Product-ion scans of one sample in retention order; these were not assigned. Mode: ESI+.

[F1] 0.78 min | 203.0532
85.0300	134
105.0679	141
108.0538	136
114.0915	176
122.0199	161
127.0378	136
131.0690	141
132.1037	151
134.9759	181
141.0549	149
144.0694	159
145.0518	144
155.0196	183
156.1404	238
157.0534	193
161.0119	166
168.0985	166
171.2109	191
172.0756	136
173.0576	144
177.0185	151
185.0554	176
187.0300	141
190.1258	270
192.0770	174
201.0709	164
201.1301	201
203.0509	999

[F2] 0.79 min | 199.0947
97.0671	171
104.0576	174
125.0603	174
128.0437	180
129.0580	174
137.0254	193
139.0415	200
139.0765	232
140.0463	171
145.0542	206
146.0434	174
153.0532	174
153.0901	409
155.0295	200
155.0677	235
157.0808	168
160.0372	226
163.0601	268
167.0665	174
168.0521	180
171.0003	180
173.0131	177
181.0836	290
181.1340	213
183.0709	210
186.0661	251
188.9799	174
199.0959	999

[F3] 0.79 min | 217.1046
95.0873	120
101.0559	118
110.0113	138
111.0815	138
121.1037	151
129.0512	142
132.0632	165
134.1158	118
137.0463	129
143.0794	160
153.0901	140
157.0833	118
164.0889	113
165.0969	129
171.0627	133
172.0939	124
174.0895	163
174.9877	251
175.0930	129
181.0871	258
181.1241	147
183.0999	217
187.0409	217
189.1266	129
191.0314	118
196.0232	172
205.0767	124
217.1052	999

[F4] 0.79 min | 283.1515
97.1004	364
129.0904	267
147.0507	250
153.0040	233
153.1294	245
162.1314	245
163.0516	275
165.0453	292
174.9667	245
182.0448	245
183.0969	356
187.0681	245
194.0838	241
199.0519	237
201.1048	245
215.0599	262
224.9754	237
229.0664	271
231.0578	398
239.0122	305
241.1375	347
242.2223	241
243.0553	267
265.1389	461
266.1460	267
266.2654	368
281.1298	279
283.1508	999

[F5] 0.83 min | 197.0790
95.0486	183
121.0446	225
128.0211	193
133.0313	199
137.0215	177
137.0952	247
139.0363	173
139.0774	177
143.1070	173
144.9847	190
145.0637	177
152.0562	190
153.0306	196
155.0196	177
159.0378	183
164.0762	193
165.0633	190
178.0937	177
179.0717	196
181.0831	231
183.0763	186
183.0978	180
185.0614	170
186.0851	202
187.0626	199
187.0816	177
189.0582	180
197.0765	999

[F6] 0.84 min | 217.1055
81.0681	150
96.1000	179
97.1004	150
100.0870	158
109.1020	132
111.0438	272
123.0807	132
126.0449	137
127.0401	124
134.0329	129
134.9251	155
147.0434	145
155.0345	137
155.0691	238
155.1038	129
157.0858	155
162.0630	142
163.1074	148
170.0838	129
175.0482	166
176.0676	173
183.1015	277
186.0173	135
188.0700	181
195.0530	186
198.0786	140
201.1141	321
217.1039	999

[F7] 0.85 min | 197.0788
97.9957	263
105.0292	208
119.0885	237
137.0744	173
137.0953	166
140.0555	259
141.0997	166
151.0332	218
152.0733	173
155.0705	173
155.9665	173
156.0395	250
158.0615	253
161.1254	170
162.0807	195
163.0660	310
164.0710	247
165.0682	263
168.0546	250
169.1233	163
172.9921	179
179.0680	378
179.0902	166
181.1232	202
191.0726	199
193.0314	189
195.0946	221
197.0775	999

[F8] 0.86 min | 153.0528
81.0680	147
89.0582	205
93.0348	285
93.0723	290
95.0466	342
107.0517	71
111.0772	209
121.1649	48
122.0594	266
125.0605	542
129.0228	533
130.0127	166
130.1057	271
132.0723	400
135.1214	281
136.1076	342
137.0276	257
137.0556	209
139.1089	262
140.0414	295
143.9953	247
145.0134	162
150.0527	290
153.0542	999

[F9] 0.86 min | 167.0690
84.9585	141
97.9957	178
107.0867	158
109.0251	141
111.0416	169
120.0787	347
121.1003	274
122.0616	141
124.0862	138
125.0414	234
125.0583	133
125.9891	344
126.9549	192
129.0308	155
134.0421	183
138.0511	226
139.0785	178
141.0902	138
143.9763	141
144.0526	200
144.9966	135
145.0493	147
149.0205	375
149.0971	150
149.9712	178
151.0796	164
165.0120	164
167.0673	999

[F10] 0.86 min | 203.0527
93.0685	237
104.0393	246
117.0192	341
125.0936	246
128.0301	208
143.1069	196
145.0493	237
146.0470	320
149.0983	387
151.0772	283
155.1062	237
156.1428	270
157.0857	287
161.0623	254
161.9719	212
163.0845	246
167.0716	237
168.0984	212
169.0850	250
179.0344	375
185.0821	250
187.0956	807
189.1320	262
190.0544	370
191.0451	316
196.9929	262
199.1389	241
203.0510	999

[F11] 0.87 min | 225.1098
93.0301	223
95.0892	307
99.0771	231
111.0835	223
113.9662	265
127.0770	227
132.0882	276
137.0253	223
141.9652	216
142.0553	276
148.0696	299
162.0629	242
165.9966	250
166.0376	220
174.0658	246
175.0849	242
179.0995	409
180.0706	238
189.0991	303
189.1259	223
193.1280	227
199.1669	216
203.0772	246
207.0170	254
207.1394	322
209.1523	216
218.0642	235
225.1088	999

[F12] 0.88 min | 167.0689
79.9514	262
85.0634	185
88.0275	293
97.0653	182
103.0541	213
109.0645	192
120.0362	203
120.0802	182
121.1027	189
122.9659	192
123.0541	220
124.0374	248
125.9846	196
126.0359	199
127.0109	245
136.0473	178
145.0062	213
146.0350	206
147.0506	220
149.0220	192
149.0413	210
149.0970	210
155.0443	175
159.0327	199
159.1004	210
161.0547	206
162.0074	192
167.0681	999

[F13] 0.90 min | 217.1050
93.0704	121
99.0059	114
99.0455	168
111.0437	127
125.0602	131
128.0211	116
131.0325	118
137.0997	172
139.0784	142
140.1049	127
144.0848	136
151.0381	114
151.1163	114
153.0604	142
156.0733	123
158.0838	166
165.0963	121
173.0900	155
174.9903	129
177.0910	129
181.0845	215
183.1002	151
184.1159	144
199.0995	123
199.1372	136
201.1103	237
205.1022	144
217.1060	999

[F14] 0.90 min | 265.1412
99.0422	319
136.0744	224
153.0526	247
167.1093	228
171.0444	228
172.1042	258
179.0476	205
185.0802	281
188.0508	277
189.1292	201
194.1156	186
205.1307	198
206.1313	186
209.1160	213
219.1106	205
223.0923	198
224.0941	251
225.1161	201
231.1437	205
233.0685	201
233.1110	198
235.1125	247
243.0405	213
245.0490	254
247.0541	198
247.0885	243
247.1285	220
265.1401	999

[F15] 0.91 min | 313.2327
113.1062	233
125.0558	222
147.1205	236
149.0194	243
157.0887	494
173.1333	254
180.0912	294
181.0483	203
181.0830	345
183.0972	559
185.0450	265
195.0113	251
197.0831	236
199.0743	233
204.0558	272
211.0784	200
211.1651	418
215.0247	251
215.0626	211
224.1031	301
239.1134	236
243.1017	211
247.1354	251
261.1002	291
279.1266	243
292.1996	193
311.3291	240
313.2360	999

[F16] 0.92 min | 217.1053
85.0666	92
85.0978	76
99.0792	86
105.0725	103
109.0667	75
111.0427	92
119.0875	95
124.0818	101
132.9969	73
142.0956	73
144.0813	103
145.0302	113
155.1038	70
163.0693	92
173.0811	148
176.0491	103
181.0895	124
182.0689	106
183.1031	152
184.0971	127
185.0803	173
189.1293	75
195.0363	106
196.0789	97
197.0739	104
199.0984	88
200.1333	70
217.1066	999

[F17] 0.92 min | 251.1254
95.0835	188
100.0353	124
105.0700	117
109.0667	178
112.9710	150
129.0466	152
129.0941	143
147.0820	127
151.1139	152
166.9869	131
178.0701	141
181.0826	160
185.0505	145
187.0267	127
187.0844	122
193.0839	120
197.0321	148
198.0799	120
206.1611	148
211.0911	174
233.0110	120
233.0717	157
233.1142	124
233.1536	134
234.1960	136
245.0865	192
249.1366	127
251.1230	999

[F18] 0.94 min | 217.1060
107.0867	153
111.0814	274
113.0851	129
127.0736	136
139.0480	138
139.0714	138
141.0915	136
147.1229	206
155.1088	148
157.0858	148
163.1429	121
164.0812	165
173.0826	153
173.1308	184
175.0350	126
179.0796	177
181.0857	199
183.0672	133
183.1029	138
184.0351	143
187.0490	182
187.0762	155
191.0424	136
199.0071	148
199.0579	126
199.0957	196
206.0828	172
217.1043	999

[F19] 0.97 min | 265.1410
125.1003	277
126.1029	312
147.0457	318
159.1204	384
169.0146	328
170.0759	312
171.0054	277
173.0627	302
184.0647	282
193.0755	287
197.0654	389
205.0139	328
205.0854	328
208.0652	277
208.9953	323
214.0376	318
215.0605	338
217.0877	348
237.0704	287
237.1133	323
241.0448	277
247.0378	343
247.0947	307
248.9701	277
249.1239	569
249.1461	328
255.0356	343
265.1432	999

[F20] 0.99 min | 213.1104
83.0254	504
104.0433	623
105.0658	452
117.0450	674
118.0472	572
125.0914	418
125.9868	734
127.0400	632
153.0495	555
154.0631	564
154.9849	555
155.1076	470
163.0515	461
165.0579	529
166.0569	598
167.0741	598
170.1200	580
173.0339	555
177.0528	487
181.0830	692
182.0581	658
183.0842	452
186.0470	529
195.0196	478
195.1100	948
196.0955	452
198.0798	495
213.1131	999

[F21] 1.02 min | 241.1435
95.0815	212
101.0578	172
105.0678	172
111.1128	188
116.9718	237
121.1014	188
123.0806	169
137.0229	169
137.0940	194
139.0761	237
154.0384	194
159.1154	212
163.1098	191
165.0886	209
172.1001	221
177.1216	181
178.0886	188
181.0486	326
181.0857	559
181.1263	178
183.0349	191
195.1362	172
201.0482	178
206.0542	191
223.0715	243
223.1378	676
225.1488	230
241.1403	999

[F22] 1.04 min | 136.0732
79.0544	218
89.0620	328
91.0485	273
93.0704	502
95.0505	404
97.0279	344
107.0476	240
111.0479	229
118.0947	268
119.0863	235
124.0485	426
125.0380	448
134.0420	306
136.0749	999

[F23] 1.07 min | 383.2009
97.0690	159
113.0956	179
137.0578	162
143.0331	193
169.0896	156
181.0800	217
183.0438	176
183.0996	999
184.1024	162
194.0740	228
195.1072	179
202.1575	162
204.9541	179
207.0999	251
208.0853	170
223.0923	699
225.0729	338
225.1121	618
226.1170	219
227.0879	251
245.1143	182
252.8654	156
262.1065	185
276.0957	162
307.1096	176
313.2159	165
349.0822	156
367.0852	156

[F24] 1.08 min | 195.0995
98.9545	226
103.0380	222
125.9556	240
126.9460	280
130.0468	280
131.1099	355
133.0886	449
134.0720	222
135.1076	373
136.0777	369
137.0230	293
141.9701	324
146.1071	240
153.0556	280
153.9719	249
155.0310	298
159.0629	400
165.0657	284
166.1761	382
170.9743	226
172.0965	293
173.0027	280
174.0869	231
176.0571	271
178.0595	298
179.0635	280
183.0763	324
195.0975	999

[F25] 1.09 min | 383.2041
115.0747	161
127.0759	185
147.0482	166
175.1508	163
181.0786	191
183.0986	604
185.0749	163
197.0851	182
209.0582	161
211.0903	218
213.1081	267
214.0668	223
222.0840	177
223.0950	999
224.0928	185
224.1389	215
225.0736	196
225.1120	373
226.0836	180
226.1255	163
235.0852	163
251.1293	166
253.0111	171
268.0753	174
295.0886	185
365.1211	177
381.1778	174
381.2047	163

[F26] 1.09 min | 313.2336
93.0691	218
111.0794	214
139.0809	222
155.0666	200
167.0712	218
171.1303	203
175.0061	214
175.1456	193
180.0916	196
181.0819	200
183.0521	200
183.1011	919
184.1026	276
193.0828	240
210.9919	229
223.0687	265
225.0118	193
229.0797	189
239.0521	236
240.1907	251
249.0895	211
251.1111	207
257.1098	207
268.0167	229
293.2097	222
311.1792	229
311.2086	301
313.2348	999

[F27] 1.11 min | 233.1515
87.0433	266
95.0254	290
107.0848	219
121.0710	204
125.0938	235
140.0721	247
154.0732	196
157.0885	239
169.1261	262
172.0975	544
175.0589	235
180.0868	243
190.0547	255
190.8256	247
197.0155	286
199.0718	266
200.1053	243
202.0674	317
203.0690	290
204.9943	313
205.0285	302
211.1423	262
212.0590	255
215.1563	212
219.1021	200
222.0783	219
226.0300	255
233.1548	999

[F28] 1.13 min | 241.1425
86.1066	364
94.0762	423
109.0625	370
111.0417	443
113.0576	364
123.0748	364
123.1160	377
135.0822	509
137.0626	450
140.0461	417
141.0289	529
162.0630	377
163.0465	370
170.9821	417
172.0978	397
174.0554	589
181.0812	430
181.1345	522
182.0582	443
186.0850	437
195.0086	423
210.0890	496
213.0936	483
217.0644	404
223.0657	390
223.1301	457
223.1861	476
241.1398	999

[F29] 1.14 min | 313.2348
83.0870	280
137.0230	235
141.0619	231
145.0853	238
149.0583	505
150.0137	224
157.0773	466
163.0084	238
165.0963	263
167.1462	238
181.0842	579
183.1002	463
184.1050	228
193.0729	221
199.0604	200
205.0852	249
206.9542	203
207.0743	266
233.0383	207
243.1235	203
269.0754	214
277.1573	252
290.0831	217
293.2270	210
296.1892	235
299.0529	221
305.1376	231
313.2381	999

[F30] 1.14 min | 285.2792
95.0505	450
97.0612	397
123.1138	420
126.0471	389
130.0581	427
131.1076	435
152.0636	458
158.0840	488
169.0716	420
170.9977	458
174.0974	458
183.1013	709
188.1082	420
191.0671	511
197.0409	450
205.1592	572
209.0702	541
225.1072	442
245.0678	648
247.0574	420
249.1854	564
251.1331	435
252.1359	404
253.0838	420
267.1516	785
269.0918	427
269.2190	511
285.2811	999

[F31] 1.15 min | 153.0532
93.0311	203
93.0677	248
105.0353	276
107.0456	260
109.0396	280
111.0082	272
111.0416	231
112.0873	264
115.0064	195
117.0912	219
117.1439	227
118.0451	272
118.0926	191
119.0342	171
122.9946	195
125.0574	386
129.0218	223
130.0195	256
132.0540	313
133.0588	227
134.0697	317
135.0428	199
135.0833	191
135.1029	215
137.0649	211
142.0174	309
143.0023	240
153.0534	999

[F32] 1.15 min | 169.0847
93.0320	450
96.0844	573
98.9545	467
107.0853	500
109.0313	549
111.0081	999
113.0639	704
115.0085	606
116.9719	524
123.0805	557
124.0441	475
125.0591	590
126.9549	606
128.0346	622
136.0520	549
137.0230	540
137.0393	475
139.9802	508
141.0928	508
144.9607	491
148.0431	557
149.0171	565
149.0486	557
150.0975	581
151.1014	491
153.0925	467
155.0641	508
159.0879	442

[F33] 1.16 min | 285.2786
86.0615	829
87.0436	938
97.1023	987
99.1213	999
111.1150	816
112.9731	743
125.1025	755
133.0542	792
139.0410	755
141.0869	792
144.1099	767
176.0280	731
179.0636	890
192.0990	804
207.0114	829
208.0997	841
209.1166	731
220.1064	902
241.0387	877
241.0788	755
243.1699	816
247.1354	731
251.1362	780
259.0740	767
261.1324	816
273.0685	841
278.1610	743
283.1545	804

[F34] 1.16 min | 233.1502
87.0455	482
99.0871	457
112.9921	457
119.0820	439
125.0933	517
127.0759	457
128.9856	448
141.0902	439
144.0264	655
150.0575	655
154.0557	551
161.0876	525
167.0654	629
169.0612	500
169.1620	508
172.0651	569
172.0980	999
184.0512	500
187.0326	525
187.0913	491
189.0226	603
199.0968	465
200.0573	672
202.0643	543
215.0918	861
217.1068	448
221.1192	457
233.1529	922

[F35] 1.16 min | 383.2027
85.0648	197
125.0958	204
126.0538	213
153.0531	210
157.0815	194
180.0039	207
183.0117	191
183.0958	519
195.1029	299
197.0767	197
209.0883	197
211.1160	194
213.1196	210
223.0942	999
224.1329	210
225.0732	213
225.1103	694
239.0882	213
243.0676	197
247.0354	197
249.1428	194
251.1221	191
258.0830	210
273.0915	248
281.1027	245
281.1110	220
322.0625	258
367.0320	191

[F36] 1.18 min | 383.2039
157.0969	272
164.0940	212
165.0887	201
183.1002	999
185.1074	239
197.0712	220
199.0717	220
209.0157	291
209.0782	350
211.0931	239
212.1139	201
217.0791	291
219.0578	235
223.0958	708
225.1059	679
239.0966	235
241.1067	373
249.0456	205
259.0294	231
276.1060	212
283.1568	205
294.9315	216
298.1461	205
321.3175	224
347.0500	227
359.1267	280
364.1852	261
367.2151	212

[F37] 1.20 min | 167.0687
85.0630	245
100.0413	209
107.0498	209
107.0847	261
111.0836	277
121.1038	365
123.0190	265
123.0807	217
124.0819	213
125.0359	273
125.0626	361
125.9843	261
126.0338	261
126.9684	209
133.0795	205
137.0650	257
139.1208	261
141.0549	217
143.9978	233
144.9598	209
148.0698	265
149.0232	534
149.0570	237
149.0973	425
150.0601	321
151.0798	209
152.9819	209
167.0681	999

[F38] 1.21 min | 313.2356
91.0561	277
114.0449	260
127.1074	268
149.0220	272
151.0455	316
152.1201	272
157.0834	329
161.0953	277
163.1151	260
172.0548	281
180.0414	255
181.0912	355
183.0998	549
183.1544	260
193.0315	260
195.0975	242
199.0773	260
201.0851	380
202.0928	303
211.1682	246
219.1138	242
223.0688	246
237.0768	290
248.1555	294
252.9638	255
271.0161	290
271.0881	285
313.2346	999

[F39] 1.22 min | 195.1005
81.0698	233
105.0710	242
107.0518	277
109.0646	229
109.1040	251
127.0580	330
129.0715	229
131.0712	220
135.0706	207
137.0626	216
139.0082	312
142.0577	286
148.0915	277
149.0599	251
153.0530	255
154.9924	273
155.0270	238
155.0666	198
159.0980	264
165.0861	339
167.0305	264
171.0705	379
173.0732	321
176.1517	224
177.1103	216
182.0475	264
185.0830	264
195.0990	999

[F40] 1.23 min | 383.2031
95.0873	180
97.0299	200
105.0720	200
153.0900	177
157.0889	232
174.0554	212
177.0106	200
181.0870	186
183.0967	999
186.0633	183
193.1640	177
195.0641	200
197.0811	218
201.0918	206
203.0503	197
209.0758	270
211.0930	273
215.0569	192
223.0978	502
224.0894	238
225.0684	259
225.1090	540
235.0455	215
257.0207	189
263.1312	212
313.2228	221
343.0249	177
357.1815	177

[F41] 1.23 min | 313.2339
91.0542	225
98.9743	221
125.0603	438
129.0579	279
131.1076	232
143.1069	240
155.0659	252
155.1087	267
157.0846	248
181.1233	205
183.0990	480
184.1079	244
193.1005	232
196.9846	217
199.0968	205
207.0858	279
215.0831	248
219.1225	248
231.0698	221
236.1196	310
242.1511	209
251.0795	263
255.1754	252
276.2149	287
281.0531	248
292.0630	236
297.0383	205
313.2373	999

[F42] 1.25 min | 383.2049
123.1137	147
147.0458	159
157.0823	215
171.1069	190
183.0992	599
185.0776	139
193.1530	167
197.0733	142
205.0760	139
207.0989	177
209.0804	303
212.0964	142
214.0726	164
222.0218	149
223.0956	999
225.0695	263
225.1065	425
226.0776	154
226.1105	164
239.0428	200
241.1004	301
259.0548	139
269.1374	147
294.1535	212
296.0797	144
340.0599	144
363.1159	149
367.1407	240

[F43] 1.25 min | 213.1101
95.0854	364
99.0443	427
111.0814	307
125.0625	318
135.0475	328
137.0556	271
137.0951	265
142.1264	354
143.0808	276
149.0244	265
151.0414	291
151.0756	328
152.0832	328
153.0556	323
154.0607	276
155.0715	276
167.0726	583
167.1035	307
168.9837	286
179.0716	338
182.0609	416
183.0332	333
185.0857	291
185.1127	286
189.9668	343
195.1198	312
202.1039	343
213.1100	999

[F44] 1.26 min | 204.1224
95.0854	344
98.0705	628
107.0847	324
111.0794	412
123.0807	432
125.0936	351
130.0842	391
139.1066	371
140.0837	452
143.0709	419
143.9548	338
153.0998	391
154.9800	398
158.1190	425
159.0929	466
164.9865	412
171.0289	344
173.0418	398
176.0992	405
183.0366	432
185.0754	344
185.1019	317
187.0977	999
187.1333	385
188.0727	749
193.0618	439
195.0585	364
204.1249	614

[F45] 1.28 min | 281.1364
101.0583	321
111.0458	336
121.0687	371
123.0432	267
134.9874	252
139.1723	302
149.0235	277
151.0748	292
155.1137	317
157.0808	311
159.1221	321
163.1099	267
169.0458	272
177.0159	292
183.0884	396
186.1094	311
201.0843	376
216.0610	302
222.0277	252
223.0925	311
223.9871	252
227.1969	287
232.1257	326
237.1257	351
247.0730	257
259.0677	277
264.2352	282
281.1324	999

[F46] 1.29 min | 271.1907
105.0679	289
109.1011	252
111.1212	267
113.0587	237
114.0925	229
115.0490	222
115.0789	308
127.0535	225
153.0934	222
166.9868	225
171.1380	248
175.0297	240
183.0762	229
196.0370	259
196.0677	278
203.0121	240
209.0759	225
213.1718	278
216.0667	274
228.1838	240
229.0796	210
235.2070	225
243.1079	214
250.0756	240
254.1126	229
256.2626	218
269.1797	323
271.1889	999

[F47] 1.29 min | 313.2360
91.0504	216
114.0872	194
127.1140	239
157.0844	194
169.0819	183
181.0947	186
183.1001	652
191.1138	362
205.0367	298
205.0965	302
211.0525	227
211.1796	291
217.1142	242
218.1553	227
220.0150	194
224.0733	231
229.0796	268
231.0667	186
235.0790	216
236.0706	183
265.0372	205
272.9930	231
293.1670	235
295.1573	209
297.1684	186
311.0731	280
311.1082	186
313.2316	999

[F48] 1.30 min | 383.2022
87.0491	303
117.0901	267
137.0602	230
151.0943	235
165.0886	243
171.0340	235
180.0199	279
182.0867	243
183.0412	239
183.1017	999
184.1004	505
194.0852	279
195.1029	283
201.0736	235
209.0724	239
221.0793	251
223.0924	841
223.1355	263
225.1080	854
226.1131	239
227.1250	295
247.0323	259
267.0866	243
269.1308	251
272.1166	259
294.1023	263
329.2013	239
351.2064	251

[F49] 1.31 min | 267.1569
93.0704	93
95.0873	96
107.0908	92
109.0624	93
122.0967	108
125.0580	96
137.0726	90
148.8860	92
167.0741	114
171.1095	90
173.0993	102
180.0694	98
188.0835	90
189.0827	100
197.0543	85
199.0603	94
208.0452	92
209.1193	112
238.1031	89
243.0322	162
245.0823	93
246.0271	85
248.1239	96
249.1108	133
249.1846	114
250.1510	88
251.1538	121
267.1569	999

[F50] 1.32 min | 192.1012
91.0580	445
93.0684	489
98.9723	285
105.0709	329
109.1034	324
113.0555	291
114.0660	296
121.9715	346
128.0256	351
129.0872	269
133.1000	258
135.9522	340
147.0747	252
147.1181	307
149.9704	340
157.0832	252
164.1168	302
167.9771	746
168.0623	291
168.9862	401
169.9723	285
171.0756	313
173.0339	423
175.1488	889
182.0876	412
187.0271	362
190.0489	417
192.1042	999

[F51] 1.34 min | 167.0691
81.0358	454
93.0723	429
95.0873	611
105.0699	429
107.0455	438
118.0472	446
120.9768	413
121.0635	537
123.1137	371
124.0846	512
125.0424	537
125.0958	462
125.9892	438
127.0400	487
135.0659	545
138.9917	553
141.0524	413
141.0889	388
149.0218	371
149.9631	462
151.0723	446
157.0359	380
157.0782	627
158.0814	652
161.0270	380
161.0799	537
163.0743	578
167.0689	999

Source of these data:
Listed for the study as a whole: Homo sapiens, environmental samples
Instrument: maXis
Preparation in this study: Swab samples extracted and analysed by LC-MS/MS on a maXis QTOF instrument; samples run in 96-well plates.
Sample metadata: material: house wall surface
Title: Amazon skin and environmental samples
